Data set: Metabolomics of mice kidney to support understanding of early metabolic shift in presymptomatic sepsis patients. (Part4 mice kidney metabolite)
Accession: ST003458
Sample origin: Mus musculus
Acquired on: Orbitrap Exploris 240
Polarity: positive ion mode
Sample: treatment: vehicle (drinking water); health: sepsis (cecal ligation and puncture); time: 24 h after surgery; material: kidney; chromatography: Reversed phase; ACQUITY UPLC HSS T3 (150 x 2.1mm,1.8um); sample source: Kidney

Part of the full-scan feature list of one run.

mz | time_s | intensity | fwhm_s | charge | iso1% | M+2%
415.210 | 556 | 3.4e5 | 3 | - | - | -
788.261 | 557 | 2.2e6 | 7 | - | - | -
709.436 | 557 | 2.1e6 | 7 | - | - | -
746.879 | 557 | 1.7e6 | 6 | 1 | 61 | 37
746.827 | 557 | 1.6e6 | 7 | 1 | 65 | -
886.166 | 557 | 1.5e6 | 5 | - | - | -
789.093 | 557 | 1.2e6 | 8 | - | - | -
712.082 | 557 | 9.3e5 | 8 | - | - | -
790.923 | 557 | 9.1e5 | 9 | - | - | -
749.350 | 557 | 9.1e5 | 9 | - | - | -
887.480 | 557 | 8.4e5 | 10 | - | - | -
946.642 | 557 | 8.4e5 | 8 | - | - | -
749.454 | 557 | 7.6e5 | 8 | - | - | -
749.559 | 557 | 7.6e5 | 7 | 1 | 62 | -
745.615 | 557 | 7.2e5 | 7 | - | - | -
790.812 | 557 | 6.8e5 | 10 | 3 | 79 | -
791.201 | 557 | 6.7e5 | 7 | - | - | -
945.710 | 557 | 6.4e5 | 12 | - | - | -
792.145 | 557 | 6.2e5 | 5 | - | - | -
792.200 | 557 | 6.1e5 | 7 | - | - | -
710.284 | 557 | 6.0e5 | 16 | - | - | -
310.238 | 557 | 5.0e5 | 3 | - | - | -
886.791 | 557 | 5.0e5 | 10 | - | - | -
203.086 | 557 | 4.6e5 | 21 | - | - | -
745.881 | 557 | 4.2e5 | 4 | - | - | -
109.101 | 557 | 4.0e5 | 6 | - | - | -
744.824 | 557 | 4.0e5 | 4 | - | - | -
712.182 | 557 | 3.9e5 | 12 | - | - | -
708.433 | 557 | 3.8e5 | 3 | - | - | -
834.393 | 557 | 2.3e6 | 10 | 1 | 56 | -
202.078 | 557 | 2.0e6 | 20 | - | - | -
675.606 | 557 | 1.7e6 | 7 | 1 | 24 | -
789.037 | 557 | 8.0e5 | 15 | - | - | -
887.665 | 557 | 7.4e5 | 8 | - | - | -
712.032 | 557 | 7.3e5 | 10 | - | - | -
785.480 | 557 | 6.5e5 | 6 | - | - | -
748.928 | 557 | 5.7e5 | 10 | - | - | -
749.612 | 557 | 5.4e5 | 12 | - | - | -
887.791 | 557 | 4.9e5 | 9 | - | - | -
749.191 | 557 | 4.9e5 | 9 | - | - | -
837.623 | 557 | 4.5e5 | 12 | - | - | -
840.327 | 557 | 4.4e5 | 7 | - | - | -
749.824 | 557 | 4.3e5 | 10 | - | - | -
834.569 | 558 | 1.5e6 | 8 | 1 | 63 | -
945.376 | 558 | 1.1e6 | 9 | - | - | -
945.443 | 558 | 9.6e5 | 7 | - | - | -
268.227 | 558 | 9.4e5 | 4 | - | - | -
191.179 | 558 | 8.7e5 | 4 | - | - | -
749.506 | 558 | 5.4e5 | 11 | - | - | -
887.541 | 558 | 4.8e5 | 16 | - | - | -
887.229 | 558 | 4.0e5 | 7 | - | - | -
233.190 | 558 | 3.5e5 | 3 | - | - | -
790.369 | 558 | 3.3e5 | 4 | - | - | -
887.728 | 559 | 1.0e6 | 8 | - | - | -
790.866 | 559 | 8.7e5 | 9 | - | - | -
712.131 | 559 | 7.0e5 | 7 | 1 | 47 | -
837.565 | 559 | 6.3e5 | 8 | - | - | -
837.329 | 559 | 5.5e5 | 8 | - | - | -
711.882 | 559 | 5.0e5 | 5 | - | - | -
835.803 | 559 | 4.8e5 | 11 | - | - | -
746.984 | 559 | 9.3e5 | 11 | 1 | 50 | -
373.306 | 559 | 5.9e5 | 3 | - | - | -
790.258 | 559 | 5.3e5 | 9 | - | - | -
946.578 | 559 | 3.8e5 | 13 | - | - | -
429.319 | 561 | 6.8e5 | 3 | - | - | -
531.258 | 561 | 5.9e5 | 4 | - | - | -
788.982 | 561 | 4.4e5 | 14 | - | - | -
833.926 | 561 | 3.8e5 | 5 | - | - | -
387.274 | 561 | 5.3e5 | 8 | - | - | -
542.324 | 563 | 7.0e5 | 4 | - | - | -
247.227 | 563 | 5.1e5 | 6 | - | - | -
548.347 | 564 | 1.6e6 | 5 | 1 | 27 | -
422.311 | 565 | 1.8e6 | 5 | 1 | 20 | -
546.283 | 565 | 3.7e5 | 3 | - | - | -
405.285 | 566 | 7.9e5 | 5 | - | - | -
267.268 | 566 | 6.2e5 | 10 | - | - | -
271.191 | 566 | 5.0e5 | 3 | - | - | -
344.226 | 566 | 3.6e5 | 8 | - | - | -
390.358 | 566 | 1.2e6 | 9 | 1 | 28 | -
719.446 | 566 | 3.4e5 | 6 | - | - | -
697.432 | 567 | 4.8e5 | 5 | 2 | 89 | -
371.327 | 568 | 1.5e6 | 4 | 1 | 23 | -
675.418 | 568 | 7.4e5 | 9 | 2 | 70 | -
402.338 | 568 | 6.0e5 | 10 | - | - | -
407.294 | 568 | 3.3e5 | 11 | - | - | -
592.373 | 568 | 1.6e6 | 4 | 1 | 33 | -
653.406 | 569 | 9.8e5 | 5 | 2 | 73 | -
631.393 | 570 | 1.1e6 | 7 | 2 | 71 | -
609.380 | 571 | 1.3e6 | 8 | 2 | 69 | -
587.367 | 572 | 1.7e6 | 7 | 2 | 77 | -
556.442 | 572 | 1.6e6 | 3 | 1 | 31 | -
636.399 | 572 | 1.3e6 | 4 | 1 | 31 | -
258.243 | 572 | 8.8e5 | 6 | 1 | 16 | -
565.354 | 572 | 1.9e6 | 8 | 2 | 59 | -
403.233 | 573 | 2.2e6 | 4 | 1 | 19 | -
425.215 | 573 | 1.1e6 | 4 | 1 | 21 | -
107.070 | 573 | 1.0e6 | 5 | - | - | -
329.160 | 573 | 7.4e5 | 4 | - | - | -
572.437 | 573 | 3.4e5 | 4 | - | - | -
543.340 | 574 | 2.1e6 | 8 | 2 | 63 | -
